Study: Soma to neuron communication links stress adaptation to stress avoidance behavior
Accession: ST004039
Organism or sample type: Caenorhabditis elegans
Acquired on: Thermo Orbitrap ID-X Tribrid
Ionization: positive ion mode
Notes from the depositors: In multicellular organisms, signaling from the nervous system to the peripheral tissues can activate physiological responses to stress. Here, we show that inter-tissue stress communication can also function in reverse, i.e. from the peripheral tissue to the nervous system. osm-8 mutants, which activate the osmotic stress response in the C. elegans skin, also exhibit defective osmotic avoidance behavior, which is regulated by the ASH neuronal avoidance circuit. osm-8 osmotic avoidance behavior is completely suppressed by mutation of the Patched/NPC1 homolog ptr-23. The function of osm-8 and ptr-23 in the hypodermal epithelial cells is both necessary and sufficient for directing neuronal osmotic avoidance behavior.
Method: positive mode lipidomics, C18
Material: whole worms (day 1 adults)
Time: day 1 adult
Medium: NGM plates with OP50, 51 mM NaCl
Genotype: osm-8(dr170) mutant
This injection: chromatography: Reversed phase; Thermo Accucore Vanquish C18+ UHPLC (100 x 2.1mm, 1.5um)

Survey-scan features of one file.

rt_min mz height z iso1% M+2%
4.88 283.115 2.0e5 - - -
4.88 431.189 1.8e5 - - -
4.88 455.225 1.8e5 - - -
4.88 411.199 1.7e5 - - -
4.88 426.270 1.6e5 - - -
4.88 395.167 1.6e5 - - -
4.88 510.291 1.5e5 - - -
4.88 383.204 1.4e5 - - -
4.88 473.236 1.4e5 - - -
4.88 550.322 1.4e5 - - -
4.88 499.251 1.4e5 - - -
4.88 387.199 1.3e5 - - -
4.88 427.230 1.3e5 - - -
4.88 457.241 1.3e5 - - -
4.88 1088.177 1.3e5 - - -
4.88 325.126 1.3e5 - - -
4.88 490.264 1.3e5 - - -
4.88 471.220 1.2e5 - - -
4.88 441.246 1.2e5 - - -
4.88 320.170 1.2e5 - - -
4.88 477.230 1.1e5 - - -
4.88 451.265 1.1e5 - - -
4.88 804.545 1.1e5 - - -
4.88 310.235 1.1e5 - - -
4.88 439.194 1.1e5 - - -
4.88 273.133 1.0e5 - - -
4.88 322.222 1.0e5 - - -
4.88 1171.747 1.0e5 2 137 -
4.91 521.290 6.0e5 1 30 73
4.91 455.334 1.9e5 - - -
4.91 1087.174 1.4e5 2 130 -
4.91 460.363 1.4e5 - - -
4.91 485.314 1.3e5 - - -
4.91 391.252 1.2e5 - - -
4.91 295.151 1.1e5 - - -
4.91 452.285 1.1e5 - - -
4.91 497.272 1.0e5 - - -
4.91 359.206 9.7e4 - - -
4.93 402.394 8.5e5 1 27 -
4.93 279.304 7.6e5 1 19 -
4.93 357.336 7.0e5 1 24 -
4.93 339.325 3.9e5 - - -
4.93 413.305 3.4e5 - - -
4.93 297.315 3.3e5 - - -
4.96 295.299 6.8e5 - - -
4.96 432.332 3.8e5 - - -
4.96 355.320 3.1e5 - - -
4.96 862.559 3.1e5 1 50 -
4.96 400.378 2.6e5 - - -
4.98 360.232 6.1e5 1 29 -
4.98 844.548 2.5e5 1 57 -
4.98 377.302 1.1e5 - - -
4.98 766.501 9.6e4 - - -
5.01 284.295 6.5e5 1 20 -
5.01 816.574 3.6e5 - - -
5.01 480.344 3.4e5 - - -
5.01 366.373 1.9e5 - - -
5.04 412.415 4.0e5 - - -
5.04 462.269 2.3e5 - - -
5.04 803.005 1.3e5 - - -
5.04 405.267 1.2e5 - - -
5.06 458.326 2.7e5 - - -
5.06 790.523 1.3e5 - - -
5.06 770.532 1.2e5 - - -
5.06 400.233 1.1e5 - - -
5.09 529.344 1.8e5 - - -
5.11 814.559 8.5e5 1 54 -
5.14 482.360 3.5e5 - - -
5.14 508.275 9.6e4 - - -
5.16 824.543 6.5e5 1 51 -
5.16 806.533 3.8e5 1 45 -
5.19 716.400 7.4e5 1 43 -
5.19 744.432 7.0e5 1 55 15
5.19 757.427 3.2e5 1 46 -
5.19 1234.808 2.9e5 1 41 -
5.19 776.543 2.5e5 1 45 -
5.19 788.543 2.3e5 1 60 -
5.19 1235.310 1.7e5 - - -
5.19 617.657 1.7e5 2 88 -
5.19 618.408 1.3e5 - - -
5.19 909.566 1.2e5 3 113 -
5.19 342.227 1.2e5 - - -
5.19 786.478 1.1e5 - - -
5.21 767.159 9.5e5 1 17 -
5.21 355.284 7.6e5 - - -
5.21 1150.235 6.8e5 2 72 -
5.21 400.342 3.6e5 - - -
5.21 823.207 2.9e5 3 127 -
5.21 575.872 2.4e5 2 63 -
5.21 721.356 1.3e5 - - -
5.21 433.335 1.1e5 - - -
5.24 377.266 3.0e5 - - -
5.24 512.394 2.7e5 - - -
5.26 617.908 2.1e5 - - -
5.26 455.279 1.4e5 - - -
5.26 869.572 1.0e5 1 66 -
5.29 784.512 1.5e5 - - -
5.29 328.212 1.3e5 - - -
5.29 374.290 1.1e5 - - -
5.29 748.490 1.0e5 - - -
5.31 866.554 2.5e5 1 49 -
5.31 518.332 1.4e5 - - -
5.31 758.532 1.3e5 - - -
5.31 370.259 1.1e5 - - -
5.31 417.377 1.0e5 - - -
5.34 412.378 8.6e5 1 25 -
5.34 772.512 1.9e5 - - -
5.36 280.162 2.7e5 - - -
5.36 368.425 2.0e5 - - -
5.36 436.290 1.1e5 - - -
5.39 819.024 2.6e5 2 84 -
5.41 575.621 3.5e5 2 45 -
5.41 782.532 2.0e5 1 44 -
5.41 575.370 2.0e5 - - -
5.41 1151.740 1.4e5 - - -
5.44 1149.733 6.5e5 - - -
5.44 766.824 6.0e5 1 50 -
5.44 767.493 5.8e5 - - -
5.44 794.532 3.1e5 1 31 -
5.44 826.559 2.4e5 1 53 -
5.44 533.084 1.7e5 - - -
5.44 853.183 1.5e5 - - -
5.44 1279.272 1.3e5 - - -
5.44 502.337 1.2e5 - - -
5.46 379.282 8.1e5 1 25 -
5.46 710.442 6.5e5 3 120 -
5.46 402.357 5.4e5 - - -
5.46 796.548 3.0e5 - - -
5.46 492.404 2.6e5 1 45 -
5.46 464.373 2.5e5 - - -
5.46 533.334 2.1e5 - - -
5.46 261.148 2.0e5 - - -
5.46 450.357 1.8e5 - - -
5.46 830.590 1.5e5 1 44 -
5.46 429.240 1.1e5 - - -
5.49 820.548 9.4e5 1 57 -
5.49 798.506 5.4e5 1 57 -
5.49 383.331 1.8e5 - - -
5.49 588.447 1.2e5 - - -
5.52 846.585 2.3e5 1 38 -
5.52 532.311 1.1e5 - - -
5.54 786.507 1.7e5 - - -
5.54 520.311 1.6e5 - - -
5.54 784.535 1.3e5 - - -
5.57 756.503 2.2e5 1 50 -
5.57 562.358 9.8e4 - - -
5.59 837.467 2.1e5 - - -
5.59 278.160 1.3e5 - - -
5.62 259.190 6.2e5 1 17 -
5.62 388.342 3.3e5 - - -
5.62 458.420 2.6e5 - - -
5.62 786.564 2.0e5 1 58 -
5.62 642.464 1.7e5 - - -
5.62 414.358 1.7e5 - - -
5.62 820.179 1.1e5 - - -
5.62 876.227 1.0e5 - - -
5.62 430.389 9.8e4 - - -
5.64 370.331 3.0e5 - - -
5.64 818.522 3.0e5 2 86 -
5.64 702.213 1.3e5 - - -
5.67 850.540 1.8e5 2 78 -
5.67 366.212 1.0e5 - - -
5.69 733.949 3.8e5 2 91 -
5.69 798.528 2.7e5 1 47 -
5.69 1466.891 1.7e5 1 77 64
5.69 752.485 1.0e5 - - -
5.74 774.506 9.0e5 1 50 14
5.74 524.371 5.5e5 - - -
5.74 784.548 4.5e5 1 55 -
5.74 406.280 2.1e5 - - -
5.74 796.512 1.6e5 - - -
5.74 308.207 1.2e5 - - -
5.77 780.517 2.2e5 1 52 -
5.77 778.501 1.7e5 - - -
5.77 575.304 1.1e5 - - -
5.79 338.342 4.9e5 1 22 -
5.79 679.561 4.0e5 - - -
5.79 840.575 3.5e5 1 48 19
5.79 422.275 2.4e5 - - -
5.79 797.552 1.8e5 - - -
5.79 362.254 1.5e5 - - -
5.79 824.578 1.0e5 - - -
5.82 808.548 3.0e5 1 46 -
5.82 828.575 2.7e5 1 56 -
5.82 536.410 2.0e5 - - -
5.82 458.274 1.2e5 - - -
5.82 810.564 1.2e5 - - -
5.85 560.423 6.5e5 1 38 -
5.85 574.438 2.2e5 - - -
5.85 531.371 1.5e5 - - -
5.85 760.512 1.3e5 - - -
5.85 552.337 1.0e5 - - -
5.87 518.376 6.6e5 1 36 -
5.87 426.430 2.7e5 - - -
5.87 490.345 1.5e5 - - -
5.87 495.300 1.2e5 - - -
5.90 804.575 2.3e5 1 38 -
5.90 790.559 1.5e5 - - -
5.92 808.512 4.3e5 1 41 -
5.92 430.425 2.3e5 - - -
5.92 688.702 1.7e5 - - -
5.92 407.349 1.6e5 - - -
5.92 724.490 1.1e5 - - -
5.95 862.220 2.1e5 3 97 -
5.95 917.600 1.2e5 3 164 -
5.95 1376.398 1.1e5 2 97 -
5.97 861.551 4.9e5 1 42 -
5.97 646.165 2.2e5 2 101 -
5.97 1291.322 2.0e5 1 128 -
5.97 489.312 1.8e5 - - -
5.97 834.504 1.2e5 - - -
5.97 517.335 1.1e5 - - -
5.97 846.563 1.0e5 - - -
5.97 646.917 9.9e4 - - -
6.00 772.491 3.7e5 1 52 -
6.00 576.418 1.5e5 - - -
6.00 801.581 1.1e5 - - -
6.02 804.468 2.3e5 1 45 60
6.02 534.327 1.5e5 - - -
6.02 788.580 1.1e5 - - -
6.02 428.300 1.1e5 - - -
6.05 410.399 6.6e5 - - -
6.05 828.575 3.1e5 - - -
6.05 427.251 1.6e5 - - -
6.05 390.285 1.6e5 - - -
6.05 407.247 1.4e5 - - -
6.07 504.361 5.2e5 1 40 -
6.07 476.329 4.3e5 1 32 -
6.07 784.548 4.0e5 - - -
6.07 546.407 3.2e5 - - -
6.07 459.302 3.0e5 - - -
6.07 517.356 1.4e5 - - -
6.07 444.259 1.1e5 - - -
6.07 712.490 1.1e5 - - -
6.07 281.175 9.8e4 - - -
6.10 822.504 7.0e5 1 61 -
6.10 772.548 1.1e5 - - -
6.12 326.342 4.2e5 - - -
6.12 824.543 3.3e5 1 58 -
6.12 834.527 3.2e5 1 58 -
6.15 798.564 6.2e5 1 43 -
6.15 766.501 1.1e5 - - -
6.15 426.394 1.1e5 - - -
6.15 437.435 9.7e4 - - -
6.18 421.262 1.1e5 - - -
6.18 760.548 1.0e5 - - -
6.18 472.326 1.0e5 - - -
6.20 750.506 7.6e5 1 44 -
6.20 861.217 3.5e5 3 138 -
6.20 646.416 3.0e5 - - -
6.20 1291.323 2.2e5 2 176 -
6.23 392.264 3.6e5 - - -
6.23 450.269 2.1e5 - - -
6.25 408.259 5.4e5 1 20 -
6.25 1206.749 5.3e5 2 152 -
6.25 822.564 5.1e5 1 44 -
6.25 380.228 4.5e5 - - -
6.25 306.191 3.5e5 - - -
6.25 604.129 2.9e5 - - -
6.25 438.269 2.7e5 - - -
6.25 357.152 2.4e5 - - -
6.25 454.264 2.2e5 - - -
6.25 480.280 2.1e5 - - -
6.25 431.188 1.8e5 - - -
6.25 401.178 1.6e5 - - -
6.25 482.296 1.6e5 - - -
6.25 774.527 1.5e5 - - -
6.25 369.152 1.5e5 - - -
6.25 457.241 1.4e5 - - -
6.25 297.130 1.3e5 - - -
6.25 548.343 1.3e5 - - -
6.25 492.316 1.3e5 - - -
6.25 473.236 1.2e5 - - -
6.25 416.228 1.2e5 - - -
6.25 441.246 1.1e5 - - -
6.25 453.209 1.1e5 - - -
6.25 423.199 1.0e5 - - -
6.25 477.280 1.0e5 - - -
6.25 389.228 1.0e5 - - -
6.25 452.285 1.0e5 - - -
6.25 386.217 9.9e4 - - -
6.25 324.201 9.9e4 - - -
6.25 395.204 9.6e4 - - -
6.28 419.349 4.3e5 1 30 -
6.28 442.425 3.9e5 1 37 -
6.28 804.835 3.8e5 3 138 -
6.28 352.233 3.6e5 - - -
6.28 464.285 3.4e5 1 31 -
6.28 397.183 2.9e5 - - -
6.28 494.296 2.1e5 - - -
6.28 960.111 2.0e5 2 99 -
6.28 311.146 1.9e5 - - -
6.28 806.532 1.9e5 1 44 -
6.28 459.220 1.7e5 - - -
6.28 422.238 1.6e5 - - -
6.28 460.327 1.6e5 - - -
6.28 603.878 1.6e5 2 98 -
6.28 382.243 1.5e5 - - -
6.28 271.115 1.5e5 - - -
6.28 478.264 1.5e5 - - -
6.28 433.254 1.4e5 - - -
6.28 377.228 1.3e5 - - -
6.28 410.274 1.3e5 - - -
6.28 355.172 1.2e5 - - -
6.28 504.352 1.2e5 - - -
6.28 442.264 1.2e5 - - -
6.28 448.327 1.1e5 - - -
6.28 451.264 1.1e5 - - -
6.28 421.254 1.1e5 - - -
6.28 489.230 1.1e5 - - -
6.28 427.194 1.1e5 - - -
6.28 457.204 1.1e5 - - -
6.28 517.262 1.1e5 - - -
6.28 417.259 1.0e5 - - -
6.28 325.126 1.0e5 - - -
6.28 310.235 9.8e4 - - -
6.28 512.306 9.7e4 - - -
6.30 852.574 7.5e5 1 51 13
6.30 834.564 4.7e5 1 51 -
6.30 462.306 2.9e5 - - -
6.30 319.336 2.8e5 - - -
6.30 450.306 2.1e5 - - -
6.30 424.254 2.0e5 - - -
6.30 488.321 1.4e5 - - -
6.30 410.238 1.4e5 - - -
6.30 520.347 1.3e5 - - -
6.30 508.311 1.1e5 - - -
6.30 502.300 1.1e5 - - -
6.30 874.556 1.1e5 - - -
6.30 279.120 1.0e5 - - -
6.33 420.259 4.9e5 - - -
6.33 818.589 2.3e5 1 49 -
6.33 372.274 1.5e5 - - -
6.33 434.311 1.3e5 - - -
6.33 464.321 1.1e5 - - -
6.35 788.522 9.6e5 1 51 15
6.35 784.512 1.9e5 1 54 -
6.35 490.337 1.6e5 - - -
6.35 538.322 1.1e5 - - -
6.35 437.435 1.0e5 - - -
6.38 834.527 4.0e5 1 60 -
6.38 377.236 1.2e5 - - -
6.38 476.321 1.1e5 - - -
6.38 480.316 1.1e5 - - -
6.40 506.332 2.0e5 - - -
6.43 738.506 3.7e5 1 50 -
6.43 465.318 2.7e5 1 32 -
6.43 376.269 1.6e5 - - -
6.45 312.326 2.6e5 - - -
6.45 758.475 2.2e5 - - -
6.45 842.590 1.5e5 - - -
6.45 332.243 1.5e5 - - -
6.45 802.595 1.2e5 - - -
6.45 756.517 1.1e5 - - -
6.48 486.451 5.1e5 - - -
6.48 488.394 3.9e5 1 35 -
6.48 461.366 3.7e5 1 20 -
6.48 419.315 2.8e5 - - -
6.48 812.543 1.7e5 - - -
6.48 272.185 1.2e5 - - -
6.48 914.572 1.0e5 - - -
6.50 538.386 3.8e5 - - -
6.50 798.504 2.6e5 1 42 -
6.50 814.559 1.4e5 1 38 -
6.53 798.564 4.3e5 1 56 -
6.56 385.331 2.1e5 - - -
6.56 688.491 2.0e5 1 41 -
6.56 961.114 1.4e5 - - -
6.56 414.248 9.6e4 - - -
6.58 838.558 6.0e5 1 54 -
6.58 338.341 5.1e5 - - -
6.58 849.021 2.8e5 - - -
6.58 1251.297 2.7e5 - - -
6.58 1250.293 1.5e5 - - -
6.58 424.363 9.7e4 - - -
6.61 814.537 1.0e6 1 43 18
6.61 383.388 5.2e5 1 38 -
6.61 1250.795 3.7e5 - - -
6.61 864.493 3.4e5 1 78 -
6.61 837.527 3.3e5 2 89 -
6.61 823.567 2.4e5 1 84 -
6.61 913.642 2.1e5 - - -
6.61 1261.786 1.8e5 2 100 -
6.61 930.523 1.7e5 1 74 -
6.61 927.657 1.4e5 1 55 -
6.61 759.748 1.1e5 - - -
6.61 960.112 1.0e5 2 133 -
6.63 943.652 1.7e5 - - -
6.63 644.494 1.2e5 - - -
6.63 274.201 1.2e5 - - -
6.63 371.315 1.0e5 - - -
6.63 776.541 9.8e4 1 60 -
6.66 810.528 6.8e5 1 44 -
6.66 800.580 2.2e5 - - -
6.66 854.590 1.8e5 1 78 -
6.66 694.467 1.4e5 - - -
6.66 810.564 1.4e5 1 53 -
6.68 875.538 1.8e5 2 128 -
6.68 269.138 1.2e5 - - -
6.68 794.532 1.2e5 - - -
